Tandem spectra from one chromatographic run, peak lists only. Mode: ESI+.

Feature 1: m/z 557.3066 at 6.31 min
313.2758[10000]|331.2845[3140]|314.2804[2932]|239.2370[2249]|332.2876[1617]|240.2410[943]|209.0065[839]|257.2484[744]|109.0991[632]|539.2805[623]|447.0540[605]|313.2354[545]|465.2498[545]|226.0841[528]|342.9885[519]|258.2604[510]|208.2166[502]|95.0845[476]

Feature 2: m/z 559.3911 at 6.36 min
313.2746[10000]|314.2793[7124]|104.1061[6309]|239.2390[4456]|331.2842[4385]|332.2844[2551]|465.2445[2529]|315.2819[1949]|233.1882[1764]|132.1011[1647]|539.2860[1577]|147.0782[1415]|506.3077[1415]|116.0835[1392]|143.0708[1345]|137.1307[1091]|240.2367[1068]|501.2879[882]

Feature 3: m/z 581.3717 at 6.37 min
581.3661[10000]|579.2802[1355]|265.2540[709]|184.1032[691]|354.2600[638]|357.3036[602]|353.2695[594]|328.1469[567]|231.0268[522]|532.8849[522]|541.2405[514]|230.1099[434]|339.2806[416]|159.0039[407]|578.3199[407]|358.2975[399]|142.0580[381]|378.2930[363]

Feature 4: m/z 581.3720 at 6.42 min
581.3676[10000]|357.2959[887]|353.2717[771]|265.2550[501]|136.1208[494]|201.0870[486]|339.1721[486]|579.2800[471]|437.1600[455]|142.0640[440]|510.2775[432]|339.2904[378]|541.2430[378]|457.3916[347]|509.2734[324]|525.2874[324]

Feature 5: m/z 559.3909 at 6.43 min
104.1063[10000]|132.1022[3235]|313.2724[3188]|332.3103[2004]|240.2382[1868]|239.2334[1777]|314.2666[1754]|447.2656[1731]|123.1278[1641]|535.5142[1641]|182.0769[1436]|195.0942[1412]|121.0818[1367]|177.1196[1344]|314.0638[1344]|133.1044[1321]|190.9964[1299]|557.4211[1207]

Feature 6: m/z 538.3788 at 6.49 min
104.1059[10000]|132.1014[2516]|133.1053[1475]|105.0698[1074]|105.1114[867]|471.3214[683]|123.0769[651]|131.0842[651]|378.0970[651]|362.0748[618]|145.1046[586]|331.1740[586]|171.0669[553]|379.2899[510]|199.0937[488]|200.0943[445]|287.2379[434]

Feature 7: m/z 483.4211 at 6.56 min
483.4144[10000]|112.0764[2649]|116.0710[1727]|158.0812[1609]|481.3666[1472]|424.3375[1217]|480.3620[1148]|406.3284[962]|142.0544[893]|394.3034[883]|95.0853[873]|140.0687[815]|236.1361[756]|168.0825[697]|159.0889[599]|323.1153[599]|176.1441[579]|393.2900[579]

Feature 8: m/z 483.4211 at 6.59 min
116.0713[10000]|393.2965[7368]|480.3609[6894]|481.3672[6420]|406.3319[4893]|394.2914[4314]|424.3400[4314]|104.1030[4211]|184.0696[3947]|362.3515[3788]|466.7348[3527]|481.2731[3473]|423.2222[3421]|409.9007[3000]|360.1787[2789]|114.0917[2737]|421.3120[2632]|158.0781[2315]

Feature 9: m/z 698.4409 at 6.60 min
357.2990[10000]|360.1862[7861]|541.3300[7861]|279.1506[7480]|358.3038[6655]|360.6787[4966]|135.1138[4380]|265.2511[3723]|340.3000[3311]|339.2895[3276]|383.1633[3069]|247.2421[2932]|542.3439[2827]|407.1770[2656]|237.0692[2620]|293.0541[2620]|351.6821[2551]|347.0979[2517]

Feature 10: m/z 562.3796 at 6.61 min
562.3724[10000]|104.1060[5620]|132.1020[2561]|559.3860[854]|96.0826[725]|449.6849[665]|233.1969[626]|133.0945[616]|196.0144[606]|274.0551[576]|400.2258[576]|87.1015[566]|544.4081[536]|331.2174[526]|560.3861[526]

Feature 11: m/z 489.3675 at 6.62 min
419.1779[10000]|367.1786[5957]|471.3385[5850]|442.1801[4946]|359.2055[4309]|401.1723[4097]|420.1824[4043]|388.6571[3352]|230.0661[3298]|439.2325[3245]|352.6906[3137]|290.1438[3086]|396.6530[3086]|257.1640[3032]|413.7099[3032]|406.1747[2659]|360.1791[2500]|133.0843[2446]

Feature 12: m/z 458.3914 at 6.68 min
458.3863[10000]|158.0805[1716]|116.0710[1591]|236.1510[842]|111.1158[689]|398.3260[636]|380.3187[623]|133.0232[596]|144.0981[570]|162.1097[537]|282.2871[477]|191.0405[431]|334.3185[417]|225.2238[404]|229.1898[384]|113.0694[378]|174.0890[378]|117.0746[364]

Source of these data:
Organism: Cyanobacteria
Acquired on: maXis
Preparation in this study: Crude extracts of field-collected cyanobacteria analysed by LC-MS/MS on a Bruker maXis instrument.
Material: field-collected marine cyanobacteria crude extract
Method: maXis LC-MS/MS
Data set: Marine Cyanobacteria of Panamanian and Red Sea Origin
